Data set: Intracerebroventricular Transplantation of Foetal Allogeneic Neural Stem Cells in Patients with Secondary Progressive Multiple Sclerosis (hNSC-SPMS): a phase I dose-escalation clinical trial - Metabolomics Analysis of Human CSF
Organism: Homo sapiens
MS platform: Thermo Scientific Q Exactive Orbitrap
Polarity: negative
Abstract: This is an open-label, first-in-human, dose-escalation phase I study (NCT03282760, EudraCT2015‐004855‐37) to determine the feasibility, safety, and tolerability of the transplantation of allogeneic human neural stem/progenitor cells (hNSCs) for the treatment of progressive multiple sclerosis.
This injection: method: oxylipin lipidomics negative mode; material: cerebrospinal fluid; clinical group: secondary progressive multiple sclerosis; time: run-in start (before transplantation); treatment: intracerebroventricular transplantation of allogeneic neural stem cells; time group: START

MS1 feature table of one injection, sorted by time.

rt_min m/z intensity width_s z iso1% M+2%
1.77 158.0351 2.7e4 22 - - -
1.77 250.1197 2.3e4 17 - - -
1.77 173.0713 2.0e4 7 - - -
1.78 165.0660 9.4e4 67 - - -
1.78 204.9656 2.0e4 5 - - -
1.79 310.8545 3.5e4 23 - - -
1.79 174.0773 2.4e4 24 - - -
1.79 149.0539 2.2e4 2 - - -
1.79 263.1152 2.1e4 21 - - -
1.79 253.9551 5.8e4 63 - - -
1.80 235.9444 1.1e5 67 - - -
1.80 134.0713 4.5e4 42 - - -
1.80 281.9500 2.5e4 25 - - -
1.80 196.9713 2.3e4 15 - - -
1.80 159.0556 2.1e4 6 - - -
1.81 220.1089 7.8e4 65 - - -
1.81 196.8942 3.8e4 76 - - -
1.81 150.0299 2.9e4 26 - - -
1.81 204.0886 2.8e4 28 - - -
1.81 104.0421 2.7e4 30 - - -
1.81 199.0619 2.7e4 16 - - -
1.81 213.0253 2.2e4 3 - - -
1.81 213.0885 2.1e4 13 - - -
1.81 192.9282 8.4e4 137 - - -
1.81 147.9202 7.8e4 93 - - -
1.81 140.0581 3.1e4 64 - - -
1.81 117.0446 2.6e4 43 - - -
1.81 156.0769 2.2e4 8 - - -
1.81 150.0119 2.2e4 15 - - -
1.81 257.1758 2.1e4 8 - - -
1.82 138.0662 9.0e4 66 - - -
1.82 150.0550 2.9e4 86 - - -
1.82 242.1045 2.8e4 25 - - -
1.82 169.0502 2.3e4 46 - - -
1.82 327.9742 2.0e4 9 - - -
1.83 303.9889 2.3e4 4 - - -
1.83 249.1356 3.6e4 61 - - -
1.83 158.0715 3.5e4 62 - - -
1.83 214.0732 2.8e4 22 - - -
1.83 122.0712 2.7e4 44 - - -
1.83 118.9650 2.7e4 67 - - -
1.83 137.0457 2.7e4 24 - - -
1.84 159.0667 1.2e5 34 - - -
1.84 206.0819 3.9e4 4 - - -
1.84 179.0930 3.7e4 66 - - -
1.84 231.0882 3.3e4 40 - - -
1.85 130.0399 3.1e5 73 - - -
1.85 132.0556 2.3e5 66 - - -
1.85 164.0821 1.8e5 70 - - -
1.85 121.0507 1.6e5 34 - - -
1.85 107.0350 1.3e5 28 - - -
1.85 166.0977 1.1e5 65 - - -
1.85 119.0603 5.6e4 72 - - -
1.85 259.1199 3.5e4 70 - - -
1.85 256.1205 3.4e4 32 - - -
1.85 260.1155 3.0e4 27 - - -
1.85 108.0554 2.5e4 54 - - -
1.85 210.0781 2.5e4 9 - - -
1.85 260.9162 2.5e4 27 - - -
1.85 200.0824 2.4e4 14 - - -
1.85 217.1091 1.1e5 64 - - -
1.85 203.0933 1.0e5 65 - - -
1.85 205.1090 1.0e5 63 - - -
1.85 146.0714 8.9e4 67 - - -
1.85 165.0773 4.3e4 64 - - -
1.85 231.1248 4.0e4 67 - - -
1.85 230.1044 3.6e4 34 - - -
1.85 244.1203 3.6e4 40 - - -
1.85 190.0728 3.1e4 29 - - -
1.85 228.0888 2.9e4 26 - - -
1.85 200.9487 2.0e4 17 - - -
1.86 147.0666 1.2e5 30 - - -
1.86 186.0778 6.2e4 25 - - -
1.86 185.0817 5.4e4 109 - - -
1.86 129.0447 2.8e4 60 - - -
1.87 171.0668 1.2e5 30 - - -
1.87 133.0509 1.2e5 29 - - -
1.87 146.9223 9.7e4 135 - - -
1.87 229.1091 7.5e4 73 - - -
1.87 226.0066 3.4e4 4 - - -
1.87 184.0621 2.4e4 11 - - -
1.87 225.0073 2.4e5 4 - - -
1.87 131.0354 1.5e5 30 - - -
1.87 193.9261 1.1e5 87 - - -
1.87 161.0824 4.6e4 27 - - -
1.87 198.0780 3.8e4 23 - - -
1.87 194.9237 3.6e4 76 - - -
1.87 165.0547 2.8e4 3 - - -
1.87 275.1515 2.7e4 61 - - -
1.87 227.0039 2.6e4 4 - - -
1.87 131.0431 2.6e4 29 - - -
1.87 396.8911 2.0e4 2 - - -
1.88 149.9359 1.3e5 127 - - -
1.88 191.0932 1.0e5 66 - - -
1.88 204.1138 5.0e4 65 - - -
1.88 232.1201 3.8e4 27 - - -
1.88 183.0666 3.3e4 43 - - -
1.88 160.0871 2.7e4 24 - - -
1.88 258.1360 2.6e4 21 - - -
1.88 270.1361 2.1e4 9 - - -
1.88 226.9660 2.0e4 10 - - -
1.89 144.0557 8.4e4 66 - - -
1.89 193.1089 4.3e4 62 - - -
1.89 218.1043 2.9e4 40 - - -
1.89 200.0935 2.9e4 28 - - -
1.89 190.0980 9.6e4 68 - - -
1.89 179.1012 4.9e4 62 - - -
1.89 219.1248 4.2e4 34 - - -
1.89 175.8608 2.7e4 28 - - -
1.89 207.1246 2.5e4 50 - - -
1.89 327.9224 2.1e4 19 - - -
1.89 170.0716 2.1e4 5 - - -
1.89 236.0929 2.0e4 3 - - -
1.90 147.9566 4.0e4 78 - - -
1.90 255.0875 3.4e4 5 - - -
1.90 323.8845 2.6e4 110 - - -
1.90 174.8864 2.3e4 29 - - -
1.90 270.2156 2.0e4 2 - - -
1.91 114.9328 9.6e4 147 - - -
1.91 118.9257 8.9e4 64 - - -
1.91 136.8934 4.1e4 72 - - -
1.91 248.1405 3.2e4 64 - - -
1.91 121.0588 2.6e4 25 - - -
1.91 215.0927 8.1e4 50 - - -
1.91 148.9178 4.6e4 111 - - -
1.91 174.8632 2.9e4 54 - - -
1.91 263.1515 2.3e4 16 - - -
1.91 216.1139 2.1e4 4 - - -
1.91 213.0253 2.0e4 7 - - -
1.92 132.9223 7.0e4 80 - - -
1.92 118.0497 5.7e4 63 - - -
1.92 176.0921 4.4e4 40 - - -
1.93 316.9481 2.4e4 71 - - -
1.94 177.1025 2.2e4 14 - - -
1.94 157.0860 2.2e5 8 1 9 -
1.94 243.0180 7.6e4 4 - - -
1.94 225.0738 4.6e4 5 - - -
1.94 243.0695 4.1e4 4 - - -
1.94 118.9315 2.8e4 105 - - -
1.94 152.9671 2.5e4 3 - - -
1.94 141.0546 2.4e4 65 - - -
1.95 200.1287 5.9e4 4 - - -
1.95 117.0590 2.7e4 2 - - -
1.95 197.0816 2.6e4 37 - - -
1.95 223.3753 2.0e4 2 - - -
1.96 261.1353 4.5e4 45 - - -
1.98 209.8221 2.3e4 16 - - -
1.98 696.7725 1.5e5 3 2 80 -
1.99 131.0352 5.2e4 4 - - -
1.99 708.2649 2.6e4 2 - - -
2.00 144.9224 5.2e4 105 - - -
2.00 114.0741 2.0e4 66 - - -
2.01 190.9493 2.4e4 36 - - -
2.03 373.1295 6.2e4 3 - - -
2.03 191.9466 4.6e4 124 - - -
2.03 273.0982 4.0e4 22 - - -
2.03 155.1068 3.9e4 18 - - -
2.04 213.0772 3.1e4 55 - - -
2.04 141.0910 2.0e4 37 - - -
2.05 118.9256 8.0e4 3 - - -
2.05 144.0444 2.6e4 49 - - -
2.06 292.0731 3.0e4 2 - - -
2.06 617.7374 2.6e4 4 - - -
2.07 165.0185 4.9e4 34 - - -
2.07 343.1400 4.4e4 4 - - -
2.08 297.1344 5.6e4 8 - - -
2.08 229.0688 2.1e4 83 - - -
2.08 224.0927 2.4e4 21 - - -
2.09 204.1025 3.6e4 6 - - -
2.09 256.1556 3.1e4 4 - - -
2.12 169.0861 3.7e4 79 - - -
2.12 187.0969 3.1e5 13 - - -
2.12 249.9781 1.0e5 9 - - -
2.12 209.0788 6.2e4 13 - - -
2.12 125.0960 3.8e4 13 - - -
2.12 543.2816 2.2e4 2 - - -
2.13 118.9256 7.4e4 4 - - -
2.14 511.1165 3.7e4 145 - - -
2.14 355.9873 6.6e4 7 - - -
2.14 310.9631 5.7e4 6 - - -
2.15 301.9316 4.1e4 6 - - -
2.15 127.0389 3.6e4 97 - - -
2.15 289.9059 3.4e4 5 - - -
2.15 273.1352 3.1e4 82 - - -
2.15 258.1712 3.1e4 3 - - -
2.15 311.9603 3.0e4 6 - - -
2.15 272.9735 2.8e4 4 - - -
2.15 321.9998 2.8e4 9 - - -
2.15 315.1451 2.6e4 23 - - -
2.15 291.9030 2.3e4 4 - - -
2.16 310.9312 9.8e4 4 - - -
2.16 254.9367 6.0e4 5 - - -
2.16 359.9460 4.5e4 6 - - -
2.16 278.9943 4.5e4 5 - - -
2.16 271.1190 3.3e4 34 - - -
2.16 161.0123 3.2e4 87 - - -
2.16 229.0113 2.3e4 3 - - -
2.16 264.9658 3.0e5 4 - - -
2.16 308.9304 6.7e4 3 - - -
2.16 223.9738 5.8e4 4 - - -
